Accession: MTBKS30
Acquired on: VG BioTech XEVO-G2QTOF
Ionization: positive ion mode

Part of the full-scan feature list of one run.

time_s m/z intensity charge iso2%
295 619.252 7.8e2 - -
295 787.317 5.9e2 - -
295 339.253 5.7e2 - -
295 210.156 5.7e2 - -
295 503.267 4.6e2 - -
295 656.177 4.6e2 - -
295 579.159 4.4e2 - -
296 1128.416 1.3e3 - -
296 483.203 1.1e3 - -
296 619.237 6.5e2 1 -
296 137.096 1.0e3 - -
296 149.133 5.5e2 - -
296 157.122 7.7e2 - -
296 321.244 6.2e2 - -
296 157.121 7.5e2 - -
296 458.226 6.1e2 - -
296 501.208 4.3e2 - -
296 325.114 5.5e2 - -
296 145.050 4.8e2 - -
296 1128.436 1.1e3 - -
296 1129.425 6.1e2 - -
296 651.218 4.4e2 - -
296 458.207 1.1e3 - -
297 655.174 7.3e2 1 -
297 549.119 6.7e2 - -
297 519.186 1.2e3 1 -
297 690.238 5.2e2 - -
297 690.226 7.7e2 - -
297 498.255 1.3e3 - -
297 650.230 7.2e2 - -
297 835.287 7.5e2 - -
298 834.257 7.5e2 - -
298 209.149 4.8e2 - -
298 650.221 6.6e2 - -
298 498.260 6.4e2 - -
298 110.020 5.3e2 - -
298 631.279 1.2e3 - -
298 835.305 4.4e2 - -
298 678.260 7.4e2 - -
299 314.135 1.1e3 - -
